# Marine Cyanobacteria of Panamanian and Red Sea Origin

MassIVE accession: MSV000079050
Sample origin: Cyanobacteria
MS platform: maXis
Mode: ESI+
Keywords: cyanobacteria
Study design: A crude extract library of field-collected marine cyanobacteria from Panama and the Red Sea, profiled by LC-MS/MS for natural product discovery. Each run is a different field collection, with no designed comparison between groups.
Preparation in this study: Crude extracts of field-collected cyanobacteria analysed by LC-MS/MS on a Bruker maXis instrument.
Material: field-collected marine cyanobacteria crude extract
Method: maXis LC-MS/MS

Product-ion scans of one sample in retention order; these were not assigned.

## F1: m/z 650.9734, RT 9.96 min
+ below 8%: 428.024, 548.002
++ 8-33%: 318.100, 501.980, 581.988, 612.004, 612.996
+++ above 33% of base peak: 647.982, 648.977, 650.973

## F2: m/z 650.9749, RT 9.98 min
+ below 8%: 393.050, 503.981, 545.009, 547.005, 612.999
++ 8-33%: 612.002, 646.983, 647.980
+++ above 33% of base peak: 648.976, 650.973

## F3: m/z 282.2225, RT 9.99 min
+ below 8%: 73.011, 135.096, 181.964, 210.128, 212.134, 228.235, 263.196
++ 8-33%: 211.133
+++ above 33% of base peak: 134.097, 282.221

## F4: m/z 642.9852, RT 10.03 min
++ 8-33%: 193.101, 390.048, 426.023, 462.003, 463.999, 543.019, 579.977, 607.004, 609.003
+++ above 33% of base peak: 642.984

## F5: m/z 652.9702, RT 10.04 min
+ below 8%: 547.016
++ 8-33%: 428.014, 431.025, 577.034, 584.977, 648.979, 651.280
+++ above 33% of base peak: 649.976, 650.973, 652.975

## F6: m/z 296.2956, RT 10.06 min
+ below 8%: 95.085, 114.093, 175.203, 243.255, 276.266
++ 8-33%: 239.238, 258.249, 275.259
+++ above 33% of base peak: 257.247, 296.296

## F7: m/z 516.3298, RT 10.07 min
++ 8-33%: 149.047, 203.122, 240.238, 257.246, 275.259, 281.049, 299.061, 415.039
+++ above 33% of base peak: 239.235, 516.330

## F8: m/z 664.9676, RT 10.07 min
+++ above 33% of base peak: 320.032, 485.080, 487.082, 521.063, 523.056, 628.990, 629.990, 630.987, 632.982, 664.965

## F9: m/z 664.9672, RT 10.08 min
++ 8-33%: 487.076, 595.012, 631.989
+++ above 33% of base peak: 485.083, 521.059, 523.058, 628.989, 630.985, 632.984, 664.965

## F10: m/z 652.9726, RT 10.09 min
+ below 8%: 168.033, 620.964, 651.285
++ 8-33%: 612.996, 614.000, 614.993, 648.974, 652.972
+++ above 33% of base peak: 649.980, 650.974

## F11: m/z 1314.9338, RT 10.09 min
++ 8-33%: 597.007, 628.989, 634.984, 667.965
+++ above 33% of base peak: 595.009, 630.984, 632.983, 666.964, 668.960, 670.958

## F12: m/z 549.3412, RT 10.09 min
++ 8-33%: 151.074, 225.044, 281.049, 299.061, 355.070, 377.196, 533.283
+++ above 33% of base peak: 223.063, 371.101, 549.340

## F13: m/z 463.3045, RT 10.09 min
++ 8-33%: 121.099, 159.111, 181.123, 399.358, 409.346, 427.362, 428.363, 461.363
+++ above 33% of base peak: 445.369, 463.303

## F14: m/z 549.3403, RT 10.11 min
++ 8-33%: 223.064, 225.044, 225.074, 299.058, 355.068, 377.189, 533.275, 547.381
+++ above 33% of base peak: 371.103, 549.340

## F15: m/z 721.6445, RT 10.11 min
+ below 8%: 324.290, 397.257, 718.445, 718.546
++ 8-33%: 116.070, 381.316, 439.385, 719.495
+++ above 33% of base peak: 380.315, 721.642

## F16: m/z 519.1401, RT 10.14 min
++ 8-33%: 147.065, 282.052, 344.977, 503.107, 517.335
+++ above 33% of base peak: 149.044, 281.050, 299.062, 415.035, 516.330

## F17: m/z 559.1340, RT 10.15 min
+ below 8%: 223.064, 225.060, 227.041, 299.064, 301.061, 357.069, 371.101, 373.099, 374.099
+++ above 33% of base peak: 559.133

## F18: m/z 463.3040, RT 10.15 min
+ below 8%: 95.089, 159.115, 281.049, 381.353, 446.367, 461.307, 461.366
++ 8-33%: 427.360, 445.368
+++ above 33% of base peak: 463.304

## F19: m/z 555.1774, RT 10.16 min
++ 8-33%: 267.000, 281.053, 285.010, 299.062, 372.102, 373.099
+++ above 33% of base peak: 223.064, 225.043, 355.070, 371.103

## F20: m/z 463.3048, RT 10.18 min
+ below 8%: 105.051, 161.134, 207.032, 427.357, 443.270, 447.370, 461.204, 461.310
++ 8-33%: 445.365
+++ above 33% of base peak: 463.303

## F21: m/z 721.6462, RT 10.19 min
++ 8-33%: 365.264, 381.323, 439.395, 440.402, 658.443, 718.446, 719.459, 719.530
+++ above 33% of base peak: 380.314, 721.643

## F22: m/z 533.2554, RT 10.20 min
+ below 8%: 250.175, 267.003, 486.206, 501.225
++ 8-33%: 223.065, 371.099, 500.215, 516.247
+++ above 33% of base peak: 515.244, 533.255

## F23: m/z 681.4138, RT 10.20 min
++ 8-33%: 236.152, 311.157, 446.345, 474.376, 563.355, 621.393, 678.569, 679.402, 679.586
+++ above 33% of base peak: 681.413

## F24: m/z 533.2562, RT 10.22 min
+ below 8%: 477.270
++ 8-33%: 459.251, 471.250, 487.244, 500.221, 505.259, 516.249, 517.252
+++ above 33% of base peak: 515.245, 533.254

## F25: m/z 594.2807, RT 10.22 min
++ 8-33%: 313.275, 339.289, 460.227, 461.236, 505.224, 577.522, 591.250
+++ above 33% of base peak: 533.254, 534.259, 594.280

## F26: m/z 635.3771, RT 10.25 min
++ 8-33%: 135.119, 403.208, 461.277, 523.278, 565.246, 632.425, 633.147, 633.411
+++ above 33% of base peak: 551.262, 635.376

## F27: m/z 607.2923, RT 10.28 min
+ below 8%: 447.214, 460.224, 462.237, 506.225, 603.950, 604.407
++ 8-33%: 533.256, 534.256, 535.270
+++ above 33% of base peak: 607.291

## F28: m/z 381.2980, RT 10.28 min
+ below 8%: 100.076, 193.061
++ 8-33%: 116.069, 140.999, 174.989, 339.179, 341.183, 357.197, 379.275
+++ above 33% of base peak: 381.298

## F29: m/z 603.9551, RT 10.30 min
++ 8-33%: 339.221, 447.215, 460.226, 461.238, 489.263, 519.239, 534.260, 536.275
+++ above 33% of base peak: 533.257, 535.271

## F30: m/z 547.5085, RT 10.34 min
++ 8-33%: 109.103, 177.089, 478.267, 493.224, 504.248, 529.499
+++ above 33% of base peak: 448.225, 477.264, 503.243, 505.262

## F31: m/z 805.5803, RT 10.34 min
+ below 8%: 205.083, 339.288, 445.328, 644.523, 802.619
++ 8-33%: 523.329, 524.322, 525.335, 803.512
+++ above 33% of base peak: 805.579

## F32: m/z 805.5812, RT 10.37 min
+ below 8%: 130.100, 313.075, 339.294, 524.319, 525.331
++ 8-33%: 381.299, 445.093, 447.333, 523.318
+++ above 33% of base peak: 805.580

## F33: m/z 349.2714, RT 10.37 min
+ below 8%: 109.029, 119.082, 147.111, 154.002, 262.194, 306.279
++ 8-33%: 347.289, 347.327
+++ above 33% of base peak: 349.268

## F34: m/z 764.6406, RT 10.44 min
++ 8-33%: 236.149, 237.154, 482.385, 501.401, 760.627, 761.566, 761.611, 761.669
+++ above 33% of base peak: 500.394, 764.640

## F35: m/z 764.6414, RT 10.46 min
++ 8-33%: 200.129, 236.148, 482.381, 483.387, 501.398, 760.609, 762.490, 762.692
+++ above 33% of base peak: 500.393, 764.638

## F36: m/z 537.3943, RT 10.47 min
++ 8-33%: 147.116, 151.072, 436.255, 447.218, 493.415, 507.272, 519.404
+++ above 33% of base peak: 535.269, 535.321, 537.396

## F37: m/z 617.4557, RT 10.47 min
++ 8-33%: 339.292, 340.295, 359.202, 359.278, 363.175, 603.534, 614.451, 615.404, 615.474
+++ above 33% of base peak: 617.458

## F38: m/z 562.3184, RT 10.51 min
++ 8-33%: 421.238, 475.248, 492.215, 493.260, 504.248
+++ above 33% of base peak: 420.232, 503.243, 521.256, 537.249, 562.316

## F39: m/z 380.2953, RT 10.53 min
+ below 8%: 121.102, 258.737
++ 8-33%: 105.069, 109.101, 135.116, 177.166, 259.240, 361.307
+++ above 33% of base peak: 284.295, 380.295

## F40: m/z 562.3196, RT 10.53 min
++ 8-33%: 254.248, 475.249, 477.195, 537.256
+++ above 33% of base peak: 395.215, 420.237, 503.249, 521.254, 559.139, 562.313

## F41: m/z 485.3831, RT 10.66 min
+ below 8%: 148.118, 221.056, 387.268, 411.317, 465.268, 468.407, 469.386, 483.365
++ 8-33%: 483.286
+++ above 33% of base peak: 485.380

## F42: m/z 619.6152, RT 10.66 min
+ below 8%: 142.126, 564.267, 573.247, 605.272
++ 8-33%: 311.313, 545.253
+++ above 33% of base peak: 310.311

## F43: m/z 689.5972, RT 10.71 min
+ below 8%: 159.116, 385.237, 686.589, 687.412
++ 8-33%: 311.317, 312.322, 381.298, 686.445
+++ above 33% of base peak: 310.311, 380.293

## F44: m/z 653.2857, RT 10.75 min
++ 8-33%: 99.028, 147.116, 409.062, 541.157, 597.217, 637.578, 650.419, 651.316, 651.414
+++ above 33% of base peak: 653.283

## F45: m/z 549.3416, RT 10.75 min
++ 8-33%: 143.083, 145.102, 161.061, 207.069, 233.078, 377.199, 546.322, 546.411, 547.417
+++ above 33% of base peak: 549.340

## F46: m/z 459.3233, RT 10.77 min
+ below 8%: 131.095, 161.130, 239.144, 429.271, 457.288
++ 8-33%: 187.073, 203.182, 224.084, 417.292
+++ above 33% of base peak: 459.326

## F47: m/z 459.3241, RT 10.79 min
+ below 8%: 123.119, 207.033
++ 8-33%: 109.099, 159.121, 243.208, 358.314, 416.304, 443.298, 456.424
+++ above 33% of base peak: 459.322

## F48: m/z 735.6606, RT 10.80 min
++ 8-33%: 236.150, 482.387, 732.567, 733.575
+++ above 33% of base peak: 472.360, 474.377, 500.392, 501.395, 645.499, 735.665

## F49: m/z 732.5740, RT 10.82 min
+++ above 33% of base peak: 236.150, 380.318, 472.364, 482.390, 483.391, 500.391, 645.506, 658.545, 730.443, 732.566

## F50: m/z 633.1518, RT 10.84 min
+ below 8%: 225.042, 282.052, 371.100
++ 8-33%: 187.072, 251.094, 300.060, 372.098, 373.099, 631.534
+++ above 33% of base peak: 633.149

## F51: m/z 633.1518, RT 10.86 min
++ 8-33%: 225.042, 251.090, 299.063, 355.071, 357.070, 371.097, 372.100, 373.101, 631.424
+++ above 33% of base peak: 633.151

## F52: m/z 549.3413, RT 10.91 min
++ 8-33%: 167.073, 207.065, 225.075, 264.266, 267.212, 417.368, 533.276, 546.376
+++ above 33% of base peak: 547.384, 549.339

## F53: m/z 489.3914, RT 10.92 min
+ below 8%: 119.085, 204.185, 274.164, 303.200, 486.769, 487.343
++ 8-33%: 268.198, 302.194, 447.283
+++ above 33% of base peak: 489.391

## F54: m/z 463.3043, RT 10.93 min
+ below 8%: 141.056, 165.091, 270.239, 283.266, 298.271, 351.178, 449.398, 461.333
++ 8-33%: 242.211
+++ above 33% of base peak: 463.303

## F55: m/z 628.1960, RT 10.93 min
++ 8-33%: 225.043, 281.052, 285.010, 373.099, 445.120
+++ above 33% of base peak: 223.064, 299.062, 355.070, 371.102, 372.102

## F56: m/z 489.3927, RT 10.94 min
+ below 8%: 195.125, 222.098, 268.208, 303.200, 447.289, 447.329, 486.382
++ 8-33%: 190.165, 302.195
+++ above 33% of base peak: 489.392

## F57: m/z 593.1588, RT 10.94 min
++ 8-33%: 149.044, 221.085, 285.013, 313.276, 339.287, 357.073, 577.518
+++ above 33% of base peak: 299.062, 355.070, 356.072

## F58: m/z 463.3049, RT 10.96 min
+ below 8%: 242.214, 299.285, 323.296, 351.178, 449.392, 461.336, 461.395
++ 8-33%: 270.243, 298.271
+++ above 33% of base peak: 463.304

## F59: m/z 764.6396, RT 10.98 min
+ below 8%: 406.342, 760.565, 761.677, 762.521
++ 8-33%: 236.149, 482.380, 501.399, 762.683
+++ above 33% of base peak: 500.397, 764.640

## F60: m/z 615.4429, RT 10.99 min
+++ above 33% of base peak: 223.062, 225.060, 285.010, 355.074, 356.071, 357.067, 371.101, 372.102, 373.101, 615.443

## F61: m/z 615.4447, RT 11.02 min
+++ above 33% of base peak: 223.064, 224.063, 285.010, 355.069, 356.070, 357.068, 371.101, 372.100, 373.099, 615.442

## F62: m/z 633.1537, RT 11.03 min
+ below 8%: 223.063, 225.060, 357.067, 371.099, 372.100, 373.099, 587.263, 619.289
++ 8-33%: 559.271
+++ above 33% of base peak: 633.151

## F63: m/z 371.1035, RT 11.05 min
++ 8-33%: 268.979, 281.052, 286.010, 287.009, 299.064, 357.069
+++ above 33% of base peak: 267.000, 285.011, 355.071, 356.072

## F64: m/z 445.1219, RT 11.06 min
++ 8-33%: 147.066, 225.042, 342.016
+++ above 33% of base peak: 149.045, 341.017, 359.029, 360.029, 429.090, 430.090, 431.086

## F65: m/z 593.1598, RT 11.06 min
++ 8-33%: 149.044, 221.084, 239.094, 266.999, 281.051, 285.011, 299.062, 357.068
+++ above 33% of base peak: 355.070, 356.071

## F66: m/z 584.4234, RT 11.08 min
++ 8-33%: 107.084, 119.083, 121.101, 145.101, 147.120, 171.115, 492.360, 493.358, 582.404
+++ above 33% of base peak: 584.421

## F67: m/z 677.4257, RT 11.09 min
+ below 8%: 305.176
++ 8-33%: 217.079, 393.150, 505.278, 565.311, 592.525, 617.404, 675.423, 675.468
+++ above 33% of base peak: 677.426

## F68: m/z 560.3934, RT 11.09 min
++ 8-33%: 133.062, 151.074, 179.071, 197.080, 336.141, 391.212, 448.267, 503.335
+++ above 33% of base peak: 558.379, 560.390

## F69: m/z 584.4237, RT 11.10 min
++ 8-33%: 133.100, 157.103, 159.116, 173.132, 187.147, 209.134, 493.363, 582.417
+++ above 33% of base peak: 492.357, 584.421

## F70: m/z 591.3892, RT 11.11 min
++ 8-33%: 356.071, 409.270, 479.256, 480.262, 588.505, 589.404, 589.444
+++ above 33% of base peak: 355.068, 589.511, 591.386

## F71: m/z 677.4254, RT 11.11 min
++ 8-33%: 205.082, 279.088, 393.154, 444.371, 505.274, 617.395, 674.453, 675.312, 675.457
+++ above 33% of base peak: 677.422

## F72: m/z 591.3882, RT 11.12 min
+ below 8%: 589.512
++ 8-33%: 285.009, 355.070, 356.064, 409.263, 479.261, 480.264, 588.510, 589.434
+++ above 33% of base peak: 591.388

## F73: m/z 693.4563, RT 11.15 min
+ below 8%: 437.211, 595.494
++ 8-33%: 129.102, 438.218, 458.380, 460.369, 505.348, 506.361, 691.449
+++ above 33% of base peak: 693.455

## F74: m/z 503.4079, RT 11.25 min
+ below 8%: 105.074, 163.072, 177.159, 201.057, 202.820, 256.213, 269.219, 295.188
++ 8-33%: 501.353
+++ above 33% of base peak: 503.409

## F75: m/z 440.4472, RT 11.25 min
+ below 8%: 125.137, 162.144, 422.338, 423.363, 423.436, 438.325
++ 8-33%: 191.178, 422.430, 423.404
+++ above 33% of base peak: 440.448

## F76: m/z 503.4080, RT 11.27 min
+ below 8%: 201.052, 214.826, 405.324, 484.079, 485.395, 500.382, 501.307, 501.468
++ 8-33%: 501.370
+++ above 33% of base peak: 503.407

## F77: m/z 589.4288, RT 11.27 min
++ 8-33%: 193.119, 223.130, 325.198, 337.235, 367.245, 455.334, 485.344
+++ above 33% of base peak: 177.088, 295.188, 413.288

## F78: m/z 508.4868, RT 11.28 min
+ below 8%: 145.102, 237.221, 257.247, 268.264, 286.278, 326.278, 475.423, 506.431
++ 8-33%: 506.470
+++ above 33% of base peak: 508.488

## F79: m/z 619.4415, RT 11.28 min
++ 8-33%: 193.119, 295.188, 337.235, 341.232, 401.296, 413.290, 449.259, 485.345, 617.447
+++ above 33% of base peak: 177.089

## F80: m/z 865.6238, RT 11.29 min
+ below 8%: 365.195, 593.273, 862.532
++ 8-33%: 171.065, 474.353, 477.388, 479.331
+++ above 33% of base peak: 477.319, 478.319, 865.621

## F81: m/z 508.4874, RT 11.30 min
+ below 8%: 163.149, 239.240, 254.248, 268.260, 326.285, 506.422
++ 8-33%: 237.216, 413.267, 506.468
+++ above 33% of base peak: 508.487

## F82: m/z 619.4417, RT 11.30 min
++ 8-33%: 223.131, 339.285, 473.227, 549.287
+++ above 33% of base peak: 177.089, 193.120, 295.189, 367.243, 413.286, 561.282

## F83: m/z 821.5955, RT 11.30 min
++ 8-33%: 185.154, 313.271, 429.239, 433.367, 435.330, 539.287, 577.522, 818.602
+++ above 33% of base peak: 819.550, 821.591

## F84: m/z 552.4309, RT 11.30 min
++ 8-33%: 123.117, 145.100, 147.114, 161.132, 189.166, 208.129, 534.522, 550.422, 552.427
+++ above 33% of base peak: 550.625

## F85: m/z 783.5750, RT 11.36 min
+ below 8%: 252.143, 392.283
++ 8-33%: 391.281, 394.302, 414.271, 516.388, 780.637, 781.642
+++ above 33% of base peak: 393.297, 413.265

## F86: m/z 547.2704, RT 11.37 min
++ 8-33%: 123.116, 171.117, 183.121, 211.150, 473.194, 476.221, 504.247, 544.490, 545.376
+++ above 33% of base peak: 547.270

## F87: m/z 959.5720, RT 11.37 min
+ below 8%: 105.897, 363.941
++ 8-33%: 311.256, 391.285, 564.532, 567.229, 639.243, 657.349, 705.347
+++ above 33% of base peak: 959.569

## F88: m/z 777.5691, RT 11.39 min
++ 8-33%: 252.144, 393.299, 414.267, 498.378, 517.392
+++ above 33% of base peak: 311.257, 391.282, 413.266, 516.389, 777.567

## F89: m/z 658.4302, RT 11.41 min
++ 8-33%: 228.136, 246.150, 292.158, 310.165, 374.149, 403.218, 486.286, 656.582, 656.617
+++ above 33% of base peak: 658.427

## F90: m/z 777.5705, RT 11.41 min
+ below 8%: 154.086, 498.377
++ 8-33%: 252.144, 301.140, 392.285, 414.268, 516.393, 777.567
+++ above 33% of base peak: 391.282, 413.266

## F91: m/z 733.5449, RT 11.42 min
++ 8-33%: 343.301, 380.316, 454.348, 473.366, 474.382, 731.493
+++ above 33% of base peak: 236.150, 472.365, 500.393, 733.542

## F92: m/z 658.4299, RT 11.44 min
+ below 8%: 310.167, 546.307, 656.621
++ 8-33%: 228.140, 246.151, 274.146, 292.156, 486.285, 598.410
+++ above 33% of base peak: 658.431

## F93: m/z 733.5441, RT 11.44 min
+ below 8%: 729.596
++ 8-33%: 236.149, 380.319, 391.284, 454.349, 472.361, 482.384, 500.397, 731.494
+++ above 33% of base peak: 733.547

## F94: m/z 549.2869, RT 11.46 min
++ 8-33%: 202.125, 249.128, 378.255, 433.195, 435.257, 447.220, 459.356
+++ above 33% of base peak: 248.130, 266.138, 549.287

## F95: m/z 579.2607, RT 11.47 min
+ below 8%: 507.274, 577.378
++ 8-33%: 420.228, 504.248, 505.249, 535.273, 536.280, 551.266
+++ above 33% of base peak: 503.245, 579.262

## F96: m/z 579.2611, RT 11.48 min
+ below 8%: 420.232, 492.227, 551.261
++ 8-33%: 421.234, 504.251, 535.270, 536.271, 577.366
+++ above 33% of base peak: 503.245, 579.261

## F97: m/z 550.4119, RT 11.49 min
++ 8-33%: 121.064, 202.124, 220.133, 225.118, 249.133, 378.264, 459.349
+++ above 33% of base peak: 248.128, 266.140, 550.415

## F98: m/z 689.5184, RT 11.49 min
+ below 8%: 236.154, 357.317, 383.322, 685.594, 686.458, 686.580, 687.471, 687.565
++ 8-33%: 338.342
+++ above 33% of base peak: 689.516

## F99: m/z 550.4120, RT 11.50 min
++ 8-33%: 147.116, 159.114, 220.136, 243.136, 439.324, 507.385
+++ above 33% of base peak: 202.121, 248.128, 266.140, 550.415

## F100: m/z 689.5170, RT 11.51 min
++ 8-33%: 236.146, 356.311, 357.318, 361.022, 685.577, 686.441, 686.579, 687.418
+++ above 33% of base peak: 355.303, 689.517
